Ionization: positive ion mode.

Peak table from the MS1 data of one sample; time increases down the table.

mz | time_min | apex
217.102 | 16.37 | 1.4e1
619.435 | 16.37 | 1.0e1
634.631 | 16.38 | 3.2e1
546.492 | 16.38 | 1.3e1
142.100 | 16.38 | 1.1e1
100.080 | 16.38 | 5.3e0
633.600 | 16.39 | 2.4e1
642.606 | 16.39 | 2.1e1
615.552 | 16.39 | 1.9e1
149.934 | 16.39 | 1.3e1
158.964 | 16.39 | 8.1e0
610.615 | 16.40 | 3.3e1
579.567 | 16.40 | 3.3e1
494.816 | 16.40 | 1.1e1
568.580 | 16.40 | 3.9e1
622.621 | 16.40 | 3.9e1
618.600 | 16.40 | 3.8e1
664.677 | 16.40 | 2.8e1
660.640 | 16.40 | 2.6e1
406.337 | 16.40 | 2.1e1
453.786 | 16.40 | 1.7e1
110.018 | 16.40 | 9.1e0
565.538 | 16.41 | 3.4e1
182.191 | 16.41 | 2.7e1
536.514 | 16.41 | 2.5e1
613.540 | 16.41 | 2.2e1
537.512 | 16.41 | 2.0e1
559.486 | 16.41 | 1.6e1
624.198 | 16.42 | 2.4e1
508.483 | 16.42 | 2.0e1
339.335 | 16.42 | 1.7e1
519.459 | 16.42 | 1.4e1
129.990 | 16.42 | 1.0e1
259.155 | 16.42 | 9.0e0
552.552 | 16.43 | 4.3e1
636.627 | 16.43 | 4.0e1
593.585 | 16.43 | 3.1e1
643.579 | 16.43 | 1.9e1
336.322 | 16.43 | 1.4e1
673.564 | 16.43 | 8.8e0
646.626 | 16.44 | 3.4e1
570.464 | 16.44 | 1.8e1
541.436 | 16.44 | 8.1e0
608.608 | 16.45 | 4.4e1
679.584 | 16.45 | 1.5e1
703.654 | 16.45 | 8.1e0
632.614 | 16.46 | 3.7e1
577.536 | 16.46 | 2.9e1
103.957 | 16.46 | 2.8e1
541.551 | 16.46 | 1.9e1
598.604 | 16.46 | 1.6e1
170.098 | 16.46 | 1.6e1
684.670 | 16.46 | 1.1e1
480.446 | 16.46 | 1.0e1
574.519 | 16.46 | 2.1e1
142.991 | 16.46 | 1.2e1
113.019 | 16.46 | 1.1e1
521.480 | 16.46 | 1.1e1
100.080 | 16.46 | 5.1e0
617.573 | 16.47 | 2.3e1
547.482 | 16.47 | 1.7e1
652.676 | 16.47 | 1.4e1
596.603 | 16.48 | 3.8e1
602.566 | 16.48 | 3.2e1
102.072 | 16.48 | 1.7e1
682.621 | 16.48 | 1.0e1
605.564 | 16.49 | 3.4e1
645.597 | 16.49 | 2.1e1
136.023 | 16.49 | 1.7e1
453.780 | 16.49 | 1.5e1
571.493 | 16.49 | 1.5e1
627.211 | 16.49 | 1.4e1
147.933 | 16.49 | 1.2e1
721.685 | 16.49 | 9.1e0
590.555 | 16.50 | 3.8e1
624.204 | 16.50 | 3.7e1
102.090 | 16.50 | 1.9e1
722.718 | 16.50 | 8.1e0
581.586 | 16.51 | 3.0e1
607.591 | 16.51 | 3.6e1
540.542 | 16.51 | 2.3e1
223.993 | 16.51 | 1.1e1
622.634 | 16.52 | 3.0e1
182.188 | 16.52 | 2.9e1
549.505 | 16.52 | 2.6e1
567.567 | 16.52 | 2.2e1
539.538 | 16.52 | 2.2e1
575.412 | 16.52 | 1.9e1
704.711 | 16.52 | 1.9e1
680.674 | 16.52 | 1.9e1
666.680 | 16.52 | 1.8e1
638.659 | 16.53 | 3.4e1
532.485 | 16.53 | 2.1e1
399.313 | 16.53 | 1.6e1
659.626 | 16.53 | 1.2e1
545.489 | 16.53 | 1.0e1
622.619 | 16.54 | 3.4e1
662.667 | 16.54 | 2.6e1
565.551 | 16.54 | 2.4e1
331.207 | 16.54 | 1.4e1
554.569 | 16.55 | 4.1e1
648.643 | 16.55 | 3.4e1
560.526 | 16.55 | 2.4e1
143.959 | 16.55 | 1.7e1
585.514 | 16.55 | 1.6e1
568.566 | 16.56 | 3.6e1
636.652 | 16.56 | 2.9e1
146.979 | 16.57 | 4.0e1
626.563 | 16.57 | 1.6e1
558.505 | 16.57 | 1.1e1
538.534 | 16.57 | 3.0e1
603.568 | 16.57 | 2.7e1
157.085 | 16.57 | 1.5e1
149.935 | 16.57 | 1.3e1
580.577 | 16.58 | 3.9e1
564.551 | 16.58 | 3.6e1
524.520 | 16.58 | 2.5e1
510.484 | 16.58 | 2.0e1
566.564 | 16.59 | 3.8e1
184.991 | 16.59 | 2.5e1
536.523 | 16.59 | 2.0e1
158.966 | 16.59 | 8.1e0
406.330 | 16.60 | 2.7e1
676.669 | 16.60 | 2.4e1
664.677 | 16.60 | 2.4e1
633.606 | 16.60 | 2.4e1
562.540 | 16.60 | 2.3e1
425.214 | 16.60 | 5.1e0
538.525 | 16.61 | 2.9e1
607.600 | 16.61 | 2.4e1
565.526 | 16.61 | 1.9e1
301.155 | 16.61 | 1.3e1
145.960 | 16.61 | 1.2e1
568.577 | 16.62 | 3.1e1
595.595 | 16.62 | 2.9e1
170.099 | 16.62 | 1.7e1
654.587 | 16.62 | 1.4e1
622.610 | 16.62 | 4.1e1
550.528 | 16.62 | 2.8e1
593.577 | 16.62 | 2.7e1
534.494 | 16.62 | 2.1e1
141.960 | 16.62 | 1.3e1
129.991 | 16.62 | 1.3e1
397.324 | 16.62 | 1.2e1
112.519 | 16.62 | 1.0e1
105.958 | 16.62 | 9.1e0
590.560 | 16.63 | 3.0e1
650.654 | 16.63 | 2.8e1
649.625 | 16.63 | 1.9e1
103.959 | 16.64 | 2.6e1
589.540 | 16.64 | 2.4e1
585.493 | 16.64 | 1.3e1
715.663 | 16.64 | 9.1e0
621.608 | 16.65 | 3.2e1
261.147 | 16.65 | 2.7e1
567.561 | 16.65 | 2.3e1
250.176 | 16.65 | 1.8e1
545.474 | 16.65 | 1.6e1
709.705 | 16.65 | 1.3e1
167.031 | 16.66 | 4.1e1
621.626 | 16.66 | 2.2e1
496.466 | 16.66 | 1.2e1
762.766 | 16.66 | 6.1e0
645.609 | 16.67 | 2.2e1
139.991 | 16.67 | 1.6e1
783.578 | 16.68 | 3.4e1
563.530 | 16.68 | 2.1e1
784.591 | 16.68 | 1.9e1
265.966 | 16.68 | 1.3e1
928.242 | 16.68 | 5.1e0
146.982 | 16.69 | 4.2e1
552.555 | 16.69 | 3.4e1
674.642 | 16.69 | 2.5e1
579.565 | 16.69 | 1.9e1
406.325 | 16.69 | 1.6e1
747.764 | 16.69 | 8.1e0
111.018 | 16.70 | 3.6e1
605.577 | 16.70 | 2.5e1
141.967 | 16.70 | 1.4e1
606.588 | 16.71 | 4.1e1
610.629 | 16.71 | 2.5e1
265.971 | 16.71 | 1.7e1
184.987 | 16.71 | 1.4e1
698.667 | 16.71 | 1.2e1
591.558 | 16.72 | 2.7e1
149.936 | 16.72 | 1.4e1
124.087 | 16.72 | 1.4e1
158.962 | 16.72 | 9.1e0
173.076 | 16.72 | 9.1e0
112.088 | 16.73 | 1.9e1
279.168 | 16.73 | 1.8e1
579.549 | 16.73 | 2.5e1
112.013 | 16.73 | 1.2e1
493.440 | 16.73 | 8.1e0
486.493 | 16.73 | 6.1e0
592.576 | 16.74 | 4.2e1
571.479 | 16.74 | 2.3e1
688.649 | 16.74 | 1.9e1
525.510 | 16.74 | 1.9e1
510.490 | 16.74 | 1.9e1
